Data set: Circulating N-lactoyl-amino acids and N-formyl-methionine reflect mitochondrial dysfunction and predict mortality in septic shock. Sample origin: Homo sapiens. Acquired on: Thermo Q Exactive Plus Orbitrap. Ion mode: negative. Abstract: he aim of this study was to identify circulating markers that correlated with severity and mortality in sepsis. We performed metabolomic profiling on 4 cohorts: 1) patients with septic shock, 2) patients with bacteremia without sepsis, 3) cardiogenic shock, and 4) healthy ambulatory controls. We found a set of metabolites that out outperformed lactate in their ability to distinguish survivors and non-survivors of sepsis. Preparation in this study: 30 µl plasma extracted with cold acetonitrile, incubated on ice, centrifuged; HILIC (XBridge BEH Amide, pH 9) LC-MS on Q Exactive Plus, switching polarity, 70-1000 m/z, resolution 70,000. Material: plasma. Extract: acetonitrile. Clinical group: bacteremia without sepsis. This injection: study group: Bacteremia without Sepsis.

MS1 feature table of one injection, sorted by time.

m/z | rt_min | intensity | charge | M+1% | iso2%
197.093 | 2.59 | 5.6e4 | - | - | -
339.200 | 2.59 | 5.4e4 | - | - | -
97.030 | 2.59 | 5.3e4 | - | - | -
275.120 | 2.59 | 5.2e4 | - | - | -
335.152 | 2.59 | 5.1e4 | - | - | -
343.149 | 2.59 | 5.0e4 | - | - | -
358.173 | 2.59 | 4.8e4 | - | - | -
572.728 | 2.59 | 4.5e4 | - | - | -
478.067 | 2.59 | 4.4e4 | - | - | -
96.960 | 2.59 | 4.2e4 | - | - | -
175.072 | 2.59 | 4.2e4 | - | - | -
368.190 | 2.59 | 4.1e4 | - | - | -
309.207 | 2.59 | 3.6e4 | - | - | -
230.103 | 2.59 | 3.5e4 | - | - | -
184.000 | 2.59 | 3.4e4 | - | - | -
227.129 | 2.59 | 3.4e4 | - | - | -
180.067 | 2.59 | 3.3e4 | - | - | -
227.093 | 2.59 | 3.3e4 | - | - | -
343.167 | 2.59 | 3.0e4 | - | - | -
139.040 | 2.59 | 2.9e4 | - | - | -
514.284 | 2.62 | 4.8e5 | 1 | 35 | -
232.029 | 2.62 | 3.9e5 | - | - | -
347.082 | 2.62 | 2.9e5 | 1 | 19 | -
374.082 | 2.62 | 2.5e5 | 1 | 19 | -
189.113 | 2.62 | 1.9e5 | - | - | -
600.228 | 2.62 | 1.7e5 | 1 | 28 | -
180.034 | 2.62 | 1.6e5 | - | - | -
90.010 | 2.62 | 7.5e4 | - | - | -
592.110 | 2.62 | 7.1e4 | - | - | -
331.176 | 2.62 | 7.0e4 | - | - | -
108.022 | 2.62 | 6.5e4 | - | - | -
238.078 | 2.62 | 6.1e4 | - | - | -
190.033 | 2.62 | 5.6e4 | - | - | -
201.113 | 2.62 | 5.4e4 | - | - | -
350.175 | 2.62 | 5.3e4 | - | - | -
179.071 | 2.62 | 5.3e4 | - | - | -
351.165 | 2.62 | 5.3e4 | - | - | -
377.161 | 2.62 | 5.1e4 | - | - | -
203.129 | 2.62 | 4.8e4 | - | - | -
625.359 | 2.62 | 4.4e4 | - | - | -
162.056 | 2.62 | 4.0e4 | - | - | -
99.987 | 2.62 | 3.9e4 | - | - | -
126.020 | 2.62 | 3.8e4 | - | - | -
246.075 | 2.62 | 3.8e4 | - | - | -
118.927 | 2.62 | 3.8e4 | - | - | -
201.077 | 2.62 | 3.6e4 | - | - | -
172.062 | 2.62 | 3.5e4 | - | - | -
158.028 | 2.62 | 3.5e4 | - | - | -
510.106 | 2.64 | 4.1e5 | 1 | 24 | -
117.050 | 2.64 | 8.8e4 | - | - | -
337.168 | 2.64 | 8.4e4 | - | - | -
666.173 | 2.64 | 7.9e4 | - | - | -
262.620 | 2.64 | 7.7e4 | - | - | -
456.085 | 2.64 | 6.5e4 | - | - | -
197.068 | 2.64 | 6.3e4 | - | - | -
263.628 | 2.64 | 6.2e4 | - | - | -
626.160 | 2.64 | 6.0e4 | - | - | -
158.950 | 2.64 | 6.0e4 | - | - | -
672.192 | 2.64 | 5.1e4 | - | - | -
526.080 | 2.64 | 4.4e4 | - | - | -
123.045 | 2.64 | 4.3e4 | - | - | -
213.056 | 2.64 | 4.1e4 | - | - | -
214.109 | 2.64 | 4.0e4 | - | - | -
116.063 | 2.64 | 3.8e4 | - | - | -
185.082 | 2.64 | 3.6e4 | - | - | -
120.017 | 2.64 | 3.3e4 | - | - | -
229.081 | 2.64 | 3.1e4 | - | - | -
391.042 | 2.64 | 3.1e4 | - | - | -
113.024 | 2.66 | 5.6e5 | 1 | 5 | -
118.041 | 2.66 | 3.2e5 | - | - | -
85.030 | 2.66 | 2.3e5 | - | - | -
117.051 | 2.66 | 2.2e5 | - | - | -
197.032 | 2.66 | 1.9e5 | - | - | -
92.023 | 2.66 | 1.8e5 | - | - | -
136.052 | 2.66 | 1.5e5 | - | - | -
112.004 | 2.66 | 1.3e5 | - | - | -
173.082 | 2.66 | 1.2e5 | - | - | -
533.185 | 2.66 | 1.0e5 | 1 | 40 | -
245.093 | 2.66 | 1.0e5 | - | - | -
499.292 | 2.66 | 8.4e4 | - | - | -
89.043 | 2.66 | 8.1e4 | - | - | -
154.062 | 2.66 | 7.8e4 | - | - | -
167.035 | 2.66 | 7.3e4 | - | - | -
214.145 | 2.66 | 7.2e4 | - | - | -
445.227 | 2.66 | 6.3e4 | - | - | -
317.124 | 2.66 | 5.1e4 | - | - | -
207.085 | 2.66 | 4.8e4 | - | - | -
117.047 | 2.66 | 4.6e4 | - | - | -
162.077 | 2.66 | 4.2e4 | - | - | -
143.035 | 2.66 | 3.6e4 | - | - | -
165.019 | 2.66 | 3.5e4 | - | - | -
284.112 | 2.66 | 3.5e4 | - | - | -
366.175 | 2.66 | 3.0e4 | - | - | -
210.932 | 2.66 | 3.0e4 | - | - | -
446.291 | 2.66 | 2.9e4 | - | - | -
213.017 | 2.68 | 6.2e5 | 1 | 7 | 33
219.037 | 2.68 | 4.3e5 | - | - | -
439.164 | 2.68 | 3.4e5 | 1 | 22 | -
117.051 | 2.68 | 2.9e5 | - | - | -
524.101 | 2.68 | 1.8e5 | 1 | 26 | 34
